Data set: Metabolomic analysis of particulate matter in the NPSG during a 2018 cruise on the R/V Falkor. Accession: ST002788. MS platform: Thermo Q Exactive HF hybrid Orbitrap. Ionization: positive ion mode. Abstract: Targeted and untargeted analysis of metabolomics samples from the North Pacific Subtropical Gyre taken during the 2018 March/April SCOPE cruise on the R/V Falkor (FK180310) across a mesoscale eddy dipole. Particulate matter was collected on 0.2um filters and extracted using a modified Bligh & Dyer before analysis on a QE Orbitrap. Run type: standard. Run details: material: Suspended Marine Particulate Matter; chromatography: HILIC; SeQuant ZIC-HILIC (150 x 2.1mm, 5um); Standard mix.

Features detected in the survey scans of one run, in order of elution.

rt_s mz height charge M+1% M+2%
77 96.045 5.0e4 - - -
77 329.195 4.6e4 - - -
77 164.082 3.8e4 - - -
78 196.097 6.0e4 - - -
78 376.196 5.4e4 - - -
78 259.154 5.1e4 - - -
78 221.153 5.0e4 - - -
78 236.149 4.5e4 - - -
79 96.056 4.9e4 - - -
82 105.045 4.5e4 - - -
84 193.134 4.6e4 - - -
84 163.133 3.9e4 - - -
84 100.040 6.6e4 - - -
86 73.532 5.5e4 - - -
88 188.942 5.6e4 - - -
88 184.097 5.3e4 - - -
88 97.040 4.7e4 - - -
88 137.107 3.7e4 - - -
89 334.022 5.8e4 - - -
90 284.927 6.6e4 - - -
90 438.270 5.3e4 - - -
90 235.132 5.1e4 - - -
91 126.078 5.0e4 - - -
92 273.170 5.7e4 - - -
92 272.149 5.5e4 - - -
92 244.118 5.1e4 - - -
92 153.102 5.1e4 - - -
92 138.055 4.9e4 - - -
92 110.105 4.8e4 - - -
92 140.079 4.6e4 - - -
93 167.143 7.5e4 - - -
93 224.128 5.3e4 - - -
93 225.123 5.3e4 - - -
93 192.102 5.3e4 - - -
94 279.158 8.0e4 - - -
94 102.022 5.1e4 - - -
94 126.091 4.9e4 - - -
94 102.034 4.7e4 - - -
94 352.233 4.7e4 - - -
94 220.154 4.7e4 - - -
94 340.197 4.4e4 - - -
95 328.125 8.4e4 - - -
95 333.080 8.0e4 - - -
95 304.212 5.4e4 - - -
95 325.163 4.7e4 - - -
95 268.155 4.7e4 - - -
95 283.067 7.4e4 - - -
95 393.286 6.1e4 - - -
98 316.212 8.7e4 - - -
98 378.249 5.5e4 - - -
98 381.230 5.4e4 - - -
98 360.238 5.3e4 - - -
98 212.074 5.2e4 - - -
98 106.066 4.7e4 - - -
99 418.243 7.0e4 - - -
99 218.103 6.1e4 - - -
99 228.159 5.0e4 - - -
99 434.238 4.8e4 - - -
100 220.100 7.5e4 - - -
101 163.133 5.4e4 - - -
102 96.045 4.5e4 - - -
103 272.186 5.3e4 - - -
103 327.142 4.5e4 - - -
103 236.149 4.0e4 - - -
104 253.180 7.8e4 - - -
104 110.105 5.4e4 - - -
105 243.207 6.2e4 - - -
105 226.144 5.3e4 - - -
105 138.103 4.9e4 - - -
105 235.132 4.8e4 - - -
105 147.984 4.6e4 - - -
105 234.185 4.5e4 - - -
105 404.228 4.4e4 - - -
106 274.274 8.1e4 - - -
106 340.348 7.6e4 - - -
106 137.133 6.4e4 - - -
106 114.066 5.9e4 - - -
106 299.185 5.8e4 - - -
106 307.096 5.8e4 - - -
106 205.122 5.8e4 - - -
106 325.164 5.6e4 - - -
106 222.170 4.8e4 - - -
106 226.107 4.6e4 - - -
106 354.212 4.2e4 - - -
106 332.170 5.9e4 - - -
107 120.081 6.3e4 - - -
108 424.254 4.7e4 - - -
109 90.055 5.2e4 - - -
109 105.954 4.4e4 - - -
111 98.069 9.1e4 - - -
111 113.096 7.8e4 - - -
111 231.159 4.9e4 - - -
112 357.191 6.8e4 - - -
112 396.223 6.4e4 - - -
112 105.037 6.3e4 - - -
112 281.174 6.2e4 - - -
112 408.259 6.0e4 - - -
112 289.164 5.9e4 - - -
112 223.169 5.9e4 - - -
112 438.270 5.8e4 - - -
112 221.154 5.3e4 - - -
112 214.144 5.2e4 - - -
112 153.102 5.2e4 - - -
112 197.081 5.1e4 - - -
112 105.074 5.1e4 - - -
112 378.249 5.1e4 - - -
112 137.071 4.8e4 - - -
112 271.190 4.6e4 - - -
113 346.063 6.9e4 - - -
113 154.123 6.4e4 - - -
113 286.165 4.5e4 - - -
113 230.175 4.3e4 - - -
113 135.102 4.3e4 - - -
114 308.207 6.0e4 - - -
114 354.212 5.5e4 - - -
114 97.102 5.4e4 - - -
114 228.232 5.2e4 - - -
114 101.079 5.0e4 - - -
117 284.927 5.2e4 - - -
117 192.160 5.1e4 - - -
118 119.016 8.8e4 - - -
118 228.159 4.8e4 - - -
119 329.196 6.8e4 - - -
120 332.170 5.8e4 - - -
120 140.107 5.1e4 - - -
120 352.233 4.8e4 - - -
121 114.055 5.7e4 - - -
121 337.205 5.5e4 - - -
121 213.160 5.3e4 - - -
121 281.138 5.0e4 - - -
121 390.249 4.8e4 - - -
122 107.050 5.8e4 - - -
122 317.159 5.6e4 - - -
122 243.159 5.3e4 - - -
122 125.091 4.6e4 - - -
122 221.154 4.5e4 - - -
123 271.190 6.0e4 - - -
123 101.108 5.4e4 - - -
124 105.045 4.3e4 - - -
125 297.132 6.3e4 - - -
125 265.143 5.6e4 - - -
125 308.207 5.6e4 - - -
126 195.123 9.4e4 - - -
126 290.269 6.2e4 - - -
126 450.270 5.1e4 - - -
126 235.132 4.5e4 - - -
127 112.084 8.6e4 - - -
127 287.148 8.3e4 - - -
127 173.117 7.8e4 - - -
127 136.076 6.7e4 - - -
127 192.102 6.0e4 - - -
127 346.186 5.9e4 - - -
127 122.105 5.5e4 - - -
127 253.106 4.8e4 - - -
127 229.107 9.2e4 - - -
127 294.155 8.0e4 - - -
127 253.191 7.7e4 - - -
127 193.134 6.3e4 - - -
127 154.098 6.3e4 - - -
127 148.097 6.1e4 - - -
127 325.164 5.8e4 - - -
127 100.040 5.8e4 - - -
127 90.055 5.8e4 - - -
127 259.154 5.4e4 - - -
127 376.196 5.3e4 - - -
127 404.228 4.7e4 - - -
128 210.113 9.7e4 - - -
128 143.107 8.7e4 - - -
128 216.123 6.8e4 - - -
128 225.123 6.2e4 - - -
128 198.149 5.8e4 - - -
128 147.080 5.8e4 - - -
129 199.133 9.0e4 - - -
129 143.070 9.0e4 - - -
129 350.181 8.8e4 - - -
129 340.197 8.7e4 - - -
129 191.107 8.4e4 - - -
129 196.097 8.3e4 - - -
129 153.127 8.3e4 - - -
129 354.212 7.9e4 - - -
129 301.127 7.3e4 - - -
129 318.155 7.2e4 - - -
129 142.123 7.1e4 - - -
129 214.144 6.7e4 - - -
129 338.181 6.6e4 - - -
129 196.133 6.2e4 - - -
129 424.255 5.3e4 - - -
129 193.086 5.3e4 - - -
130 280.176 8.6e4 - - -
130 152.107 8.5e4 - - -
130 177.091 8.4e4 - - -
130 207.102 8.3e4 - - -
130 259.118 8.0e4 - - -
130 141.054 7.9e4 - - -
130 226.144 7.1e4 - - -
130 316.175 6.8e4 - - -
130 274.129 6.6e4 - - -
130 262.129 6.6e4 - - -
130 153.077 6.4e4 - - -
130 148.087 6.2e4 - - -
130 422.238 6.0e4 - - -
130 184.097 6.0e4 - - -
130 137.071 5.5e4 - - -
130 145.086 5.1e4 - - -
130 158.081 4.8e4 - - -
130 114.055 4.8e4 - - -
130 288.144 4.6e4 - - -
131 226.108 8.2e4 - - -
131 125.090 6.7e4 - - -
131 218.102 6.5e4 - - -
131 244.118 6.4e4 - - -
131 138.066 5.6e4 - - -
131 228.159 4.9e4 - - -
131 119.016 4.8e4 - - -
132 124.004 8.3e4 - - -
132 188.092 6.6e4 - - -
132 129.055 6.0e4 - - -
132 189.113 4.7e4 - - -
133 244.935 8.9e4 - - -
134 126.078 5.4e4 - - -
134 195.088 5.0e4 - - -
135 315.301 7.9e4 - - -
135 126.092 5.3e4 - - -
135 236.149 5.1e4 - - -
135 128.107 4.9e4 - - -
136 318.166 8.1e4 - - -
136 197.008 7.7e4 - - -
136 123.007 7.4e4 - - -
136 158.015 6.6e4 - - -
136 105.074 6.3e4 - - -
136 163.033 6.2e4 - - -
136 155.982 5.4e4 - - -
136 280.139 5.4e4 - - -
136 236.953 5.0e4 - - -
136 178.963 4.8e4 - - -
136 396.037 4.6e4 - - -
136 308.207 4.4e4 - - -
137 102.034 7.9e4 - - -
137 101.026 7.8e4 - - -
137 199.042 5.4e4 - - -
137 219.989 7.5e4 - - -
137 237.987 7.1e4 - - -
137 124.038 6.5e4 - - -
137 142.054 6.4e4 - - -
137 213.160 5.0e4 - - -
137 450.270 4.7e4 - - -
137 150.027 4.6e4 - - -
137 176.092 4.2e4 - - -
138 313.000 7.8e4 - - -
138 126.041 7.0e4 - - -
138 309.041 4.2e4 - - -
139 181.026 5.8e4 - - -
139 138.055 5.6e4 - - -
139 162.984 5.2e4 - - -
139 548.078 4.6e4 - - -
139 273.170 4.5e4 - - -
140 140.004 7.8e4 - - -
140 269.011 5.9e4 - - -
143 101.108 4.8e4 - - -
144 102.022 8.2e4 - - -
144 92.034 6.7e4 - - -
144 390.249 4.5e4 - - -
144 232.191 4.4e4 - - -
145 284.927 5.2e4 - - -
145 153.102 4.2e4 - - -
145 249.185 3.9e4 - - -
146 96.056 4.7e4 - - -
146 112.040 4.5e4 - - -
146 71.050 4.0e4 - - -
147 79.022 4.5e4 - - -
147 97.040 3.9e4 - - -
148 199.038 5.7e4 - - -
148 96.045 5.6e4 - - -
148 73.011 5.0e4 - - -
148 243.207 4.3e4 - - -
148 214.144 4.2e4 - - -
149 212.074 8.1e4 - - -
149 288.067 6.6e4 - - -
149 352.233 5.3e4 - - -
149 105.045 4.2e4 - - -
150 243.159 4.9e4 - - -
150 137.071 4.8e4 - - -
150 107.050 4.7e4 - - -
150 147.092 4.1e4 - - -
152 265.080 6.8e4 - - -
152 195.088 5.0e4 - - -
152 304.212 4.7e4 - - -
153 106.066 6.2e4 - - -
153 408.259 5.0e4 - - -
154 305.059 9.4e4 - - -
154 222.170 5.7e4 - - -
154 142.123 5.4e4 - - -
154 126.091 5.0e4 - - -
155 357.098 8.5e4 - - -
155 81.034 7.2e4 - - -
155 378.249 5.5e4 - - -
155 137.132 5.5e4 - - -
155 122.105 4.9e4 - - -
155 135.102 4.6e4 - - -
155 183.161 4.4e4 - - -
156 105.066 4.5e4 - - -
157 376.197 5.3e4 - - -
157 96.089 5.2e4 - - -
157 150.027 4.3e4 - - -
157 153.102 4.3e4 - - -
158 287.061 9.0e4 - - -
158 205.035 8.4e4 - - -
159 79.022 4.8e4 - - -
159 325.164 4.7e4 - - -
159 157.122 4.5e4 - - -
160 341.158 4.7e4 - - -
161 117.055 9.4e4 - - -
161 232.191 5.3e4 - - -
161 105.045 5.0e4 - - -
161 289.164 4.6e4 - - -
161 281.138 4.5e4 - - -
161 170.093 4.3e4 - - -
161 164.082 3.9e4 - - -
162 138.102 5.1e4 - - -
162 101.079 4.6e4 - - -
162 138.055 4.2e4 - - -
163 448.254 4.9e4 - - -
163 346.186 4.9e4 - - -
163 329.196 4.8e4 - - -
163 96.045 4.6e4 - - -
163 128.107 4.3e4 - - -
163 255.065 4.2e4 - - -
164 102.055 7.8e4 - - -
164 438.270 6.3e4 - - -
164 286.165 4.8e4 - - -
164 227.091 4.3e4 - - -
164 404.228 4.2e4 - - -
164 137.071 4.1e4 - - -
167 102.034 5.6e4 - - -
169 143.067 5.5e4 - - -
170 100.040 5.8e4 - - -
170 138.103 5.7e4 - - -
170 101.108 5.7e4 - - -
170 85.077 5.6e4 - - -
170 117.103 4.6e4 - - -
170 334.022 4.6e4 - - -
170 140.107 4.0e4 - - -
171 360.238 5.5e4 - - -
171 317.159 5.0e4 - - -
171 281.174 5.0e4 - - -
171 316.212 4.8e4 - - -
171 235.133 4.6e4 - - -
173 148.087 5.0e4 - - -
174 450.270 5.3e4 - - -
174 157.122 4.9e4 - - -
174 212.136 4.6e4 - - -
174 228.232 4.5e4 - - -
176 150.027 4.4e4 - - -
178 448.254 4.3e4 - - -
179 140.079 4.5e4 - - -
180 141.054 5.4e4 - - -
180 318.166 5.1e4 - - -
181 341.158 6.0e4 - - -
181 271.190 5.8e4 - - -
181 304.212 5.0e4 - - -
181 122.105 4.7e4 - - -
181 153.102 4.3e4 - - -
181 281.175 4.3e4 - - -
181 338.181 4.1e4 - - -
181 259.154 4.0e4 - - -
182 71.050 7.7e4 - - -
182 199.042 4.5e4 - - -
184 378.249 5.7e4 - - -
184 115.039 5.3e4 - - -
185 103.087 8.0e4 - - -
185 126.103 7.5e4 - - -
185 190.045 7.3e4 - - -
185 138.103 5.9e4 - - -
185 354.940 5.2e4 - - -
185 329.196 5.2e4 - - -
185 112.040 5.2e4 - - -
185 126.078 5.0e4 - - -
185 218.103 4.6e4 - - -
185 266.007 4.4e4 - - -
185 163.033 4.1e4 - - -
186 337.205 7.3e4 - - -
186 283.115 5.5e4 - - -
187 105.954 6.7e4 - - -
187 187.144 6.3e4 - - -
187 267.122 6.1e4 - - -
187 438.270 5.2e4 - - -
187 237.112 5.2e4 - - -
187 311.148 4.9e4 - - -
187 228.159 4.8e4 - - -
187 250.104 4.7e4 - - -
187 297.132 4.3e4 - - -
187 240.123 4.2e4 - - -
188 158.045 9.2e4 - - -
188 237.911 7.6e4 - - -
188 153.102 5.0e4 - - -
188 228.232 4.7e4 - - -
188 123.007 4.4e4 - - -
188 223.169 4.0e4 - - -
189 142.086 5.6e4 - - -
189 189.113 5.3e4 - - -
